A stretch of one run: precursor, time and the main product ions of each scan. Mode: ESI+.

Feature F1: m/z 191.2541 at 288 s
#mz	norm. int.
111.040	2722
134.990	2883
145.084	10000
147.021	3450

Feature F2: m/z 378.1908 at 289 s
#mz	norm. int.
170.938	1284
203.078	1328
227.120	1205
229.120	1888
250.233	1169
251.141	3501
252.103	1870
262.081	1353
265.109	1456
273.116	2791
275.036	1506
283.123	1216
293.110	1620
299.052	1470
309.159	1426
313.050	1379
331.174	1448
331.979	1168
334.084	2205
336.162	1323
341.115	2642
343.060	3286
354.397	1326
355.153	2925
358.129	4431
359.126	10000
360.058	1937
361.136	5430

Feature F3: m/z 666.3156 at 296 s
#mz	norm. int.
513.985	743
541.973	818
551.949	2871
552.928	4817
554.026	1554
557.997	1669
560.006	1182
569.804	661
575.995	7407
576.961	2351
578.018	1271
580.966	739
585.923	823
587.039	570
593.985	623
604.005	10000
604.998	3916
606.053	1228
608.316	620
614.116	851
620.019	1749
621.047	1383
621.925	1151
629.895	1251
630.936	692
638.015	3120
639.009	672
647.915	1090

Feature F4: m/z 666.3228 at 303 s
#mz	norm. int.
368.055	1516
504.045	1736
525.033	2018
531.100	1461
552.262	3596
555.021	1589
560.055	5312
567.938	1716
576.125	1536
586.032	1454
604.010	4744
605.043	1803
606.011	2289
606.961	2244
608.357	8530
611.084	1836
619.111	2622
620.922	1865
622.033	1777
628.198	1855
628.981	1858
630.005	6138
631.018	3450
646.057	3892
647.031	10000
647.252	1605
648.025	9961
649.044	4126

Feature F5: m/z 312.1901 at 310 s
#mz	norm. int.
117.071	1365
132.020	1418
143.018	1081
145.025	5957
148.027	2003
163.016	8525
163.984	3418
165.009	7529
166.002	2527
177.032	10000
182.960	1736
187.950	2111
188.149	1114
214.990	1283
218.072	2289
234.048	1137
237.144	2256
254.078	1799
256.993	1461
264.098	1317
264.932	1624
267.038	1316
268.085	1840
285.082	1649
286.988	1659
292.112	4136
293.035	9126
295.090	2517

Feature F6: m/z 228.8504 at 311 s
#mz	norm. int.
117.116	438
121.146	515
126.053	319
150.928	565
151.155	321
167.029	10000
172.209	407
173.175	597
181.065	2507
183.009	8438
183.974	871
184.995	323
186.980	496
208.995	3723
209.131	912
210.988	1039

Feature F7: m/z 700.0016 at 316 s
#mz	norm. int.
531.082	459
569.893	239
628.880	230
644.897	367
646.884	264
662.842	352
664.928	372
679.871	6250
680.865	2710
681.844	10000
682.867	2271

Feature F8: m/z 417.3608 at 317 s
#mz	norm. int.
166.981	1465
184.842	742
189.981	1545
195.920	667
224.158	646
224.830	10000
225.848	723
226.864	5112
229.948	626
242.856	5308
244.106	506
244.782	2064
245.754	867
246.182	965
247.024	1005
259.126	1326
265.904	786
347.049	527
366.970	587
371.158	1069
372.134	657
376.983	730
387.097	4512
387.943	878
398.101	1384
399.140	4253
400.055	694
401.144	4404

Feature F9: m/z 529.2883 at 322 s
#mz	norm. int.
207.089	212
219.061	532
294.958	772
295.953	259
310.958	1752
311.942	308
322.151	227
322.940	10000
323.947	2231
324.972	537
340.969	285
467.025	594
468.004	226
469.975	593
483.023	319
485.042	4329
486.049	956
487.053	836
501.105	989
509.942	294
511.070	2610
512.097	1038

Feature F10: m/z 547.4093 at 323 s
#mz	norm. int.
219.018	370
231.009	317
287.009	216
441.108	367
459.055	380
468.082	265
485.065	10000
486.068	3376
487.106	603
503.069	932
503.575	209
504.020	221
511.057	664
512.023	398
529.022	6147
530.073	2065
530.744	200
531.022	396

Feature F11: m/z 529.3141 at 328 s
#mz	norm. int.
191.056	226
207.015	281
219.010	862
219.985	217
229.172	683
294.980	818
310.963	2310
311.993	571
322.973	10000
323.966	2551
325.012	992
452.031	376
457.049	361
467.071	304
468.066	371
470.043	423
483.043	363
485.026	3599
486.060	1256
487.002	640
492.948	320
495.090	214
498.997	230
501.079	545
509.982	753
511.031	3274
512.038	1500
512.967	363

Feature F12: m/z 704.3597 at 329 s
#mz	norm. int.
492.970	280
495.085	328
499.060	246
511.115	293
513.071	1257
514.122	576
514.980	232
517.078	214
529.099	9209
530.066	2668
531.054	10000
532.050	3267
533.052	665
543.999	221
674.098	266
675.094	227

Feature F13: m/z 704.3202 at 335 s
#mz	norm. int.
405.266	236
493.070	783
494.005	228
495.058	247
511.056	293
513.155	1832
514.184	405
515.099	258
517.176	289
528.022	280
529.054	8799
530.107	3140
531.061	10000
532.099	2598
533.053	647
640.917	243
641.978	304
643.117	449
649.187	226
661.105	252
666.062	229
674.109	318
684.154	977
685.132	961
686.147	975
687.050	492
688.205	340
694.161	262

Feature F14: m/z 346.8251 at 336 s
#mz	norm. int.
123.010	690
145.036	759
147.063	606
159.104	695
187.146	1530
189.114	1157
201.081	566
205.131	1176
213.049	689
217.173	533
221.136	1107
231.040	605
241.148	609
247.106	809
249.102	970
259.080	1660
263.104	841
265.085	631
271.105	644
275.073	707
287.115	2612
291.153	620
293.189	1669
309.158	1260
311.140	4067
327.154	7856
328.054	761
329.160	10000

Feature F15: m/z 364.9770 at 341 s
#mz	norm. int.
123.120	274
173.029	264
175.098	257
187.084	547
189.173	396
191.062	602
193.176	277
201.149	352
203.129	301
211.004	255
221.106	283
223.129	418
225.066	271
249.091	508
265.152	346
275.140	413
287.046	433
293.183	856
311.176	2041
312.114	729
327.184	1174
328.214	272
329.173	6245
330.152	1029
345.155	2085
346.191	622
347.173	10000
348.219	895

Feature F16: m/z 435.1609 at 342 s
#mz	norm. int.
247.147	3403
251.112	3972
265.126	10000
266.090	1573
298.996	888
326.970	1185
337.052	1001
345.020	3579
345.974	1201
357.206	2112
369.986	764
371.209	2213
373.072	939
375.151	9487
376.199	2434
389.211	5015
390.142	2834
398.087	963
399.013	1964
399.283	988
400.043	1423
401.155	3577
403.140	1009
415.111	2732
416.040	2064
417.040	9478
417.226	3386
418.070	4695

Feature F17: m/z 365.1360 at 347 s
#mz	norm. int.
187.161	383
189.154	831
221.092	275
293.159	231
311.177	1197
312.230	316
327.209	247
329.183	5537
330.158	1139
345.245	478
347.165	10000
348.150	1630

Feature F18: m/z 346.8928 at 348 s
#mz	norm. int.
119.149	276
123.031	414
145.085	1089
147.100	707
173.130	247
187.123	797
189.173	1240
197.084	346
201.055	455
203.056	768
205.137	305
213.136	600
219.175	252
221.066	898
241.111	257
249.142	453
259.120	258
265.165	601
275.062	335
287.120	800
293.120	1344
309.071	323
311.162	3137
312.152	513
327.153	1890
328.166	549
329.150	10000
330.125	1124

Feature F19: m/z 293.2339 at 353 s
#mz	norm. int.
213.084	361
229.136	266
231.082	334
239.064	1124
240.049	229
247.055	243
257.042	8931
258.058	1494
275.029	10000
276.058	1203

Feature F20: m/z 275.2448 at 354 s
#mz	norm. int.
213.096	246
229.071	358
231.057	229
239.025	1232
240.084	217
257.048	10000
258.043	2042

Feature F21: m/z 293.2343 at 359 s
#mz	norm. int.
203.051	364
229.129	424
231.087	454
239.031	677
247.088	690
257.031	9170
258.055	1537
275.023	10000
276.036	1221

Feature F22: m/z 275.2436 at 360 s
#mz	norm. int.
229.065	508
231.040	640
239.053	1209
257.045	10000
258.037	1685

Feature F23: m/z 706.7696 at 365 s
#mz	norm. int.
366.239	233
380.269	575
381.258	221
398.346	3169
399.368	803
530.007	458
531.065	264
532.087	435
560.341	10000
561.344	3406
562.350	921

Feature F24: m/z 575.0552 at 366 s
#mz	norm. int.
487.098	1044
488.110	330
513.085	2423
514.108	805
531.110	323
539.011	249
557.018	10000
557.999	3384

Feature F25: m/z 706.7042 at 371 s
#mz	norm. int.
380.305	566
382.022	579
398.297	3083
399.041	305
399.304	779
400.086	721
401.095	609
417.074	274
419.140	645
481.961	311
514.054	291
529.042	1730
530.112	2461
531.053	1381
532.093	1528
533.105	371
549.073	305
560.355	10000
561.395	4321
562.397	439
647.999	381
662.186	398
663.117	561
670.079	418
687.087	1764
687.680	404
688.106	2871
689.042	978

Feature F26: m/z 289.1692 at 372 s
#mz	norm. int.
245.044	538
271.017	10000
272.017	1145

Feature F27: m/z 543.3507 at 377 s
#mz	norm. int.
278.986	614
324.956	10000
326.005	1746
496.988	210
499.035	1025
515.046	797
516.032	388
525.016	406

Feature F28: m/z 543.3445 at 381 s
#mz	norm. int.
278.953	676
324.988	10000
325.983	2406
326.993	244
497.051	267
499.083	1144
514.993	721
516.108	410
525.035	824
526.007	204

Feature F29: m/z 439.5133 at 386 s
#mz	norm. int.
216.946	817
273.003	10000
274.021	1290
314.951	310
335.031	799
351.075	450
353.080	374
355.070	352
361.087	823
362.986	539
375.052	1114
377.091	883
379.028	1489
380.042	522
380.993	1384
381.995	300
384.986	443
387.074	302
393.005	528
394.039	371
397.038	891
403.035	1941
404.046	558
405.071	4661
420.036	755
421.050	4644
422.048	1299
423.104	3042

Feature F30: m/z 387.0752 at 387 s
#mz	norm. int.
162.954	782
200.084	452
227.013	540
229.110	3806
230.041	1232
245.129	7388
246.138	1241
247.112	4949
248.157	511
285.178	364
287.085	504
297.866	475
301.991	502
313.084	591
326.147	379
335.022	611
338.984	1326
341.172	2032
342.240	557
344.012	653
349.208	491
357.200	1121
363.031	467
367.066	1266
368.095	1008
369.189	10000
370.193	1722
377.397	411

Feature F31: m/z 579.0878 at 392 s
#mz	norm. int.
443.037	331
445.044	461
459.025	209
471.026	992
472.033	251
473.105	639
474.135	234
487.052	820
488.065	352
499.052	369
505.001	484
515.029	720
516.059	235
517.034	373
525.041	285
533.039	10000
534.032	3547
535.075	587
543.000	493
560.999	1803
561.961	313

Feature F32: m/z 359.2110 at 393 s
#mz	norm. int.
145.060	1015
185.035	1345
187.114	1456
197.103	1342
199.076	1376
201.136	1409
211.067	1156
225.029	952
235.119	1422
249.108	1196
251.042	1334
253.167	1860
263.072	1089
267.077	1298
273.105	2037
281.160	2551
291.125	2084
303.066	1178
309.171	5752
311.096	1393
313.226	2290
323.145	3218
325.161	1224
327.190	4460
339.135	2042
340.120	1011
341.173	10000
342.166	1024

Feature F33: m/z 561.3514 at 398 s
#mz	norm. int.
243.021	333
288.995	500
324.982	277
338.987	797
341.001	200
453.073	290
469.007	235
471.042	245
475.120	247
481.122	269
482.027	238
497.042	984
499.050	784
500.055	516
501.076	325
507.034	327
511.049	226
515.043	10000
516.020	2927
517.014	1121
525.002	1591
526.039	456
543.019	2268
544.036	806

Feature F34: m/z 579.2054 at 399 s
#mz	norm. int.
443.093	366
455.024	354
457.093	395
459.059	542
471.073	1282
472.078	535
473.095	1962
475.159	393
487.038	675
488.059	523
499.031	424
501.088	609
505.072	643
514.972	659
515.997	365
517.038	1400
525.080	709
533.018	10000
534.033	3162
534.961	631
542.992	610
544.019	420
545.104	410
547.093	546
560.051	2610
561.030	2384
562.000	878
562.983	372

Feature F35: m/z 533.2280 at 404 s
#mz	norm. int.
205.034	249
285.009	5005
286.031	1087
312.993	508
324.943	239
424.033	373
436.088	236
453.074	4292
454.018	1174
459.100	274
469.050	727
470.019	223
471.059	3992
472.084	1281
473.071	307
479.041	284
487.025	1025
488.020	715
489.073	2783
490.049	921
491.117	426
497.022	8481
498.027	2069
499.062	609
514.019	327
515.039	10000
516.036	2429
516.982	416

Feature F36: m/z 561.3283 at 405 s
#mz	norm. int.
289.036	477
325.039	480
338.971	1168
341.000	694
367.057	981
368.119	301
453.044	575
469.090	269
475.107	373
481.116	385
487.080	334
497.033	2795
498.053	837
499.060	1405
500.006	489
501.048	4048
502.059	1251
503.057	587
507.030	854
515.035	10000
516.002	2620
517.076	1615
525.046	4648
526.000	1432
542.058	3813
543.031	9868
544.008	3113
545.025	425

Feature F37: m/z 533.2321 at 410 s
#mz	norm. int.
284.997	3787
286.030	512
313.036	332
424.141	548
425.057	287
445.179	254
453.065	3176
454.108	1230
455.986	337
469.025	848
470.059	270
471.084	4248
472.139	665
473.062	285
487.050	1555
488.087	1259
489.074	3464
490.081	1082
495.054	316
496.064	1046
497.062	7085
498.043	2566
513.071	2859
514.025	3923
515.032	10000
516.019	2668
517.033	634
522.963	303

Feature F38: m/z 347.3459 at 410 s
#mz	norm. int.
121.101	302
123.011	560
145.146	520
147.124	671
159.102	298
177.206	566
185.074	405
187.138	1056
189.143	797
201.179	390
203.105	401
219.060	376
221.079	699
233.152	305
247.103	605
251.087	420
261.102	407
265.102	688
266.125	297
273.125	1309
287.185	419
293.188	1217
294.173	325
311.170	3958
312.154	738
327.145	379
329.169	10000
330.166	2090

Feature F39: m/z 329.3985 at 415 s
#mz	norm. int.
119.103	614
133.144	423
141.025	521
145.116	1022
147.133	833
161.116	649
183.086	441
185.113	478
187.122	1674
189.140	1184
201.119	524
221.112	531
233.088	461
235.116	428
237.118	416
247.065	903
251.130	811
255.141	680
265.167	669
269.175	728
273.140	1133
275.161	952
283.189	654
287.131	703
293.191	5498
294.163	1123
311.136	10000
312.167	2314

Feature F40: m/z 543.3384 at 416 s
#mz	norm. int.
324.969	647
348.930	250
349.997	287
351.056	447
481.045	253
496.988	964
498.072	695
499.095	552
501.040	5332
502.033	1599
503.039	372
507.022	716
508.042	222
515.047	375
524.036	352
525.013	10000
526.013	3162
527.003	912

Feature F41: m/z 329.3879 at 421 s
#mz	norm. int.
105.096	740
141.070	592
145.076	732
147.142	643
185.143	622
187.162	1602
189.147	1760
197.116	477
201.115	759
211.113	464
221.043	619
227.037	508
237.125	624
247.108	1108
251.119	1071
253.122	496
255.142	1271
265.160	756
269.132	575
273.112	2095
275.172	486
283.166	1025
284.210	585
287.172	877
293.147	5181
294.139	1083
311.156	10000
312.160	2703

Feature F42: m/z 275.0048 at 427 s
#mz	norm. int.
120.915	1071
145.050	1409
163.022	443
170.116	756
175.960	624
181.007	779
191.053	751
203.878	465
205.109	1876
208.990	469
213.131	1175
214.155	1865
217.063	1453
219.176	976
223.116	1731
227.052	1016
229.031	3684
230.084	439
230.960	829
234.084	966
237.029	2622
237.168	1240
238.133	922
244.867	1195
245.046	511
255.087	7734
256.074	1835
256.947	10000

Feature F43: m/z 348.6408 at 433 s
#mz	norm. int.
123.096	232
185.042	490
187.116	201
189.110	359
203.084	786
211.146	235
215.103	277
221.076	2515
222.043	282
233.114	263
251.143	922
265.138	260
273.135	284
295.155	504
311.193	710
313.172	405
329.173	10000
330.129	2347
331.190	1670
332.153	208

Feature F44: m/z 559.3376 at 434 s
#mz	norm. int.
257.098	245
307.038	7974
308.028	10000
309.034	1438
310.063	206
323.003	975
324.020	489
338.963	279
340.959	262
469.102	1228
470.092	360
485.116	523
495.098	454
497.087	1959
499.128	241
513.051	1342
514.097	806
515.025	1581
517.058	1750
523.040	335
525.038	255
531.025	3582
532.036	1093
541.029	9697
542.052	3828
543.040	1940

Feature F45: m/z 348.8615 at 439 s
#mz	norm. int.
147.092	295
157.042	309
185.094	734
187.105	342
189.066	311
201.071	214
203.055	869
207.235	260
213.081	278
215.205	305
221.078	2380
222.085	406
223.022	254
231.079	326
233.130	428
251.170	1147
265.177	212
287.071	286
289.098	1036
293.167	696
295.149	273
311.198	1008
312.243	264
313.132	1025
329.171	10000
330.151	2627
331.230	1365
332.163	221

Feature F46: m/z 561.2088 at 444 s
#mz	norm. int.
203.015	892
313.002	811
339.081	298
341.005	4304
342.018	788
342.893	210
367.019	718
453.043	321
484.197	212
497.041	3772
498.045	1716
499.076	1135
500.006	281
501.048	2340
502.076	776
515.049	9858
516.041	3953
517.070	2900
517.983	275
525.044	9897
526.012	3555
527.062	939
533.070	267
543.034	10000
543.997	2505
544.983	367

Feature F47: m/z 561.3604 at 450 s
#mz	norm. int.
203.105	969
312.990	587
340.965	3933
342.019	607
367.060	605
472.145	318
481.087	268
489.124	401
497.041	4033
498.022	1003
499.050	1111
500.041	581
501.064	2418
502.052	780
505.148	250
515.051	10000
516.023	3020
517.021	1327
519.043	282
525.041	8145
526.023	1908
527.006	622
542.008	331
543.023	8232
544.018	3306
545.041	737

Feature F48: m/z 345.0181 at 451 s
#mz	norm. int.
145.053	1028
147.127	659
185.074	813
187.134	1219
203.113	690
205.085	609
217.113	651
221.140	579
251.101	856
263.142	545
265.151	719
269.204	511
270.112	553
281.157	754
283.196	679
285.100	509
287.120	5459
288.151	829
291.065	1515
293.210	1394
299.159	1205
309.150	4124
310.090	1182
311.132	1484
325.186	1755
326.133	508
327.148	10000
328.140	2191

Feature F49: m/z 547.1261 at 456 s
#mz	norm. int.
217.072	875
245.026	824
257.004	906
271.032	612
273.032	2385
274.056	641
275.038	10000
275.983	1481
459.041	862
461.052	1521
467.022	1721
468.053	673
468.998	2220
470.030	1113
483.049	1854
484.053	812
485.049	2559
485.987	978
487.013	858
497.986	696
498.994	733
501.025	1025
503.066	1081
511.000	2935
511.992	1088
529.037	7988
530.009	2334
531.037	721

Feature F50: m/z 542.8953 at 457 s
#mz	norm. int.
244.990	795
299.020	752
324.967	204
348.987	4170
350.022	1061
381.267	395
469.049	422
470.085	276
473.046	310
495.058	383
497.062	2246
498.044	734
499.040	697
503.008	273
507.030	454
509.003	1516
510.017	620
513.013	2336
514.064	667
515.041	323
517.070	346
523.018	10000
523.998	3501
525.012	3059
526.014	776
526.956	304
540.989	804

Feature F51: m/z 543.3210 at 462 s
#mz	norm. int.
175.020	1148
176.006	230
203.022	4028
204.012	447
245.026	10000
246.025	1409
247.107	306
296.997	2605
298.004	783
299.004	9585
299.995	1149
324.949	591
469.049	828
470.025	323
483.096	316
497.041	1487
498.042	253
499.017	467
500.996	271
507.045	616
508.040	321
515.030	4102
516.046	1508
517.066	517
525.003	5859
526.011	1420
527.059	409

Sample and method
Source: Fungi
Mass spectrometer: amaZon X
Preparation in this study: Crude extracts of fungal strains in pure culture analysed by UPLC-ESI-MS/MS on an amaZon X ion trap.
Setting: root endosphere isolate
Method: UPLC-ESI-MS/MS, amaZon X
Material: crude extract of pure fungal culture
Project: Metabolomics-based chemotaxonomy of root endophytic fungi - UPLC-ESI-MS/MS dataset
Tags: Endophytes, Fungi
